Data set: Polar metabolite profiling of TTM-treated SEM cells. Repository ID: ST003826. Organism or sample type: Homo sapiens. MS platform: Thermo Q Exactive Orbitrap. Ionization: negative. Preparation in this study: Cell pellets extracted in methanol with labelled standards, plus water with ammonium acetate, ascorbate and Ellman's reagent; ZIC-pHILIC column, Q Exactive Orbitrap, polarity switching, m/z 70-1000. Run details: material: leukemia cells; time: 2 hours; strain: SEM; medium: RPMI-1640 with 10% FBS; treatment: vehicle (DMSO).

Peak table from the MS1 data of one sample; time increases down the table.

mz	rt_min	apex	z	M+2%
253.035	13.39	2.1e5	-	-
491.067	13.39	2.1e5	-	-
359.025	13.41	1.4e6	1	-
316.031	13.41	1.0e6	-	-
355.031	13.41	4.6e5	-	-
286.020	13.41	3.1e5	-	-
171.066	13.41	2.2e5	-	-
394.061	13.43	5.3e5	-	-
350.036	13.43	4.3e5	-	-
445.062	13.43	3.6e5	-	-
396.970	13.43	2.8e5	-	-
339.035	13.43	2.7e5	-	-
346.041	13.43	2.6e5	-	-
427.051	13.43	2.5e5	-	-
403.052	13.45	8.2e5	-	-
174.988	13.45	6.6e5	-	-
407.047	13.45	4.1e5	-	-
376.051	13.45	3.1e5	-	-
388.051	13.45	2.8e5	-	-
296.041	13.45	2.2e5	-	-
449.057	13.47	3.8e5	-	-
399.057	13.47	2.8e5	-	-
430.062	13.47	2.4e5	-	-
227.019	13.49	7.9e5	-	-
251.040	13.49	3.5e5	-	-
265.020	13.51	2.4e6	1	-
187.024	13.51	2.2e6	-	-
361.041	13.51	9.9e5	-	-
327.035	13.51	7.3e5	-	-
364.051	13.51	3.7e5	-	-
262.020	13.51	3.3e5	-	-
475.072	13.51	2.5e5	-	-
457.061	13.51	2.1e5	-	-
210.004	13.53	2.3e6	1	-
331.030	13.53	2.2e6	1	-
225.004	13.53	2.1e6	1	-
166.014	13.53	1.3e6	-	-
122.025	13.53	7.2e5	-	-
433.062	13.53	5.3e5	-	-
415.051	13.53	4.0e5	-	-
383.025	13.53	3.9e5	-	-
400.051	13.53	3.2e5	-	-
281.030	13.53	2.5e5	-	-
127.040	13.53	2.1e5	-	-
175.024	13.55	8.7e5	-	-
287.004	13.57	8.9e5	-	-
109.040	13.57	2.9e5	-	-
281.051	13.57	2.1e5	-	-
140.983	13.59	2.5e6	1	-
216.051	13.59	4.6e5	-	-
110.024	13.59	4.2e5	-	-
364.025	13.59	2.6e5	-	-
502.013	13.59	2.0e5	-	-
240.051	13.60	1.6e6	1	-
342.044	13.60	1.4e6	1	-
159.527	13.60	3.2e5	-	-
424.036	13.60	2.1e5	-	-
419.046	13.62	1.1e6	-	-
199.024	13.62	5.4e5	-	-
377.036	13.62	4.7e5	-	-
284.041	13.62	3.1e5	-	-
487.072	13.62	2.3e5	-	-
373.041	13.64	2.0e6	1	-
343.030	13.64	8.3e5	-	-
355.051	13.64	6.6e5	-	-
282.025	13.64	6.2e5	-	-
210.992	13.64	5.6e5	-	-
365.036	13.64	4.7e5	-	-
328.031	13.64	2.9e5	-	-
283.009	13.70	3.9e5	-	-
302.015	13.70	3.3e5	-	-
154.998	13.72	8.2e5	-	-
323.025	13.72	6.5e5	-	-
264.998	13.72	2.5e5	-	-
299.004	13.72	2.2e5	-	-
198.988	13.74	2.0e6	1	-
285.025	13.74	5.9e5	-	-
358.041	13.74	3.5e5	-	-
473.057	13.74	2.2e5	-	-
443.046	13.74	2.1e5	-	-
334.041	13.76	9.5e5	1	-
418.062	13.76	2.0e5	-	-
255.014	13.78	5.3e5	-	-
123.009	13.80	8.2e5	-	-
151.003	13.84	1.2e6	-	-
194.993	13.84	5.3e5	-	-
315.047	13.84	4.5e5	-	-
208.025	13.84	2.4e5	-	-
437.057	13.86	9.9e5	1	-
385.041	13.86	5.0e5	-	-
237.025	13.86	4.4e5	-	-
112.004	13.92	5.8e5	-	-
182.046	13.94	7.0e5	-	-
292.031	13.94	4.6e5	-	-
239.019	13.94	4.5e5	-	-
324.036	13.94	2.5e5	-	-
332.025	13.94	2.2e5	-	-
345.010	13.96	8.8e5	-	-
295.009	13.96	4.6e5	-	-
281.014	13.96	2.6e5	-	-
413.036	13.96	2.3e5	-	-
183.988	13.96	2.1e5	-	-
309.025	13.96	2.1e5	-	-
247.009	13.98	1.4e6	1	-
431.046	13.98	3.3e5	-	-
522.072	13.98	2.4e5	-	-
273.025	14.04	1.9e6	1	-
240.998	14.04	1.4e6	-	-
258.920	14.04	4.8e5	-	-
238.983	14.04	2.8e5	-	-
401.036	14.10	5.8e5	-	-
298.020	14.12	4.4e5	-	-
212.020	14.14	9.1e5	-	-
304.031	14.14	5.8e5	-	-
325.041	14.14	3.4e5	-	-
290.023	14.14	2.3e5	-	-
387.020	14.16	6.3e5	-	-
256.009	14.16	4.1e5	-	-
293.015	14.16	3.6e5	-	-
124.040	14.16	2.4e5	-	-
289.020	14.22	2.0e6	-	-
329.051	14.22	8.6e5	-	-
317.015	14.22	7.9e5	-	-
347.025	14.22	7.5e5	-	-
173.009	14.22	4.4e5	-	-
367.972	14.22	2.4e5	-	-
257.981	14.26	1.2e6	-	-
239.003	14.26	4.9e5	-	-
334.991	14.26	3.7e5	-	-
316.981	14.26	3.7e5	-	-
259.984	14.26	2.6e5	-	-
241.035	14.32	3.8e5	-	-
210.972	14.35	1.3e6	-	-
288.949	14.35	1.3e6	-	-
209.976	14.35	3.3e5	-	-
270.939	14.35	2.8e5	-	-
302.015	14.39	2.2e6	1	-
131.082	14.39	8.5e5	-	-
329.015	14.39	3.8e5	-	-
213.999	14.41	7.9e5	-	-
195.086	14.41	5.7e5	-	-
170.009	14.41	4.1e5	-	-
127.999	14.41	3.9e5	-	-
275.051	14.41	2.0e5	-	-
196.976	14.43	1.5e6	-	-
235.078	14.45	2.0e5	-	-
279.052	14.47	1.6e6	-	-
183.112	14.47	1.2e6	-	-
375.020	14.47	2.8e5	-	-
155.000	14.49	2.4e5	-	-
262.953	14.49	2.3e5	-	-
178.059	14.49	2.1e5	-	-
188.020	14.59	2.6e5	-	-
116.928	14.65	3.0e6	-	-
272.883	14.65	1.8e6	-	-
275.004	14.65	1.2e6	1	-
195.905	14.65	1.1e6	-	-
251.015	14.65	6.4e5	-	-
305.015	14.65	4.8e5	-	-
231.014	14.65	4.8e5	-	-
192.911	14.65	3.4e5	-	-
389.036	14.67	8.4e5	1	-
258.025	14.67	4.5e5	-	-
287.953	14.69	3.1e5	-	-
117.928	14.71	3.5e5	-	-
149.009	14.71	2.5e5	-	-
273.883	14.73	3.6e5	-	-
196.903	14.73	2.8e5	-	-
350.860	14.73	2.6e5	-	-
381.031	14.75	2.2e5	-	-
225.999	14.79	1.7e6	1	-
209.009	14.79	1.5e6	-	-
325.020	14.79	6.5e5	-	-
252.014	14.79	2.6e5	-	-
252.999	14.87	1.2e6	1	-
228.999	14.87	1.1e6	-	-
155.035	14.87	2.7e5	-	-
249.025	14.92	4.7e5	-	-
228.015	14.94	5.6e5	-	-
259.009	15.00	3.2e6	1	-
187.024	15.00	8.0e5	-	-
221.009	15.00	2.9e5	-	-
279.052	15.02	5.2e5	-	-
128.010	15.02	2.1e5	-	-
256.993	15.04	2.0e5	-	-
335.025	15.06	1.4e6	1	-
165.019	15.06	9.1e5	-	-
153.019	15.06	5.4e5	-	-
198.954	15.06	4.8e5	-	-
137.024	15.06	4.2e5	-	-
396.970	15.06	2.5e5	-	-
257.981	15.08	2.4e5	-	-
241.994	15.12	3.1e5	-	-
106.041	15.22	3.9e5	-	-
109.040	15.22	3.1e5	-	-
210.972	15.24	6.9e5	-	-
217.035	15.24	5.8e5	-	-
231.014	15.24	3.8e5	-	-
239.003	15.24	3.7e5	-	-
316.981	15.24	3.3e5	-	-
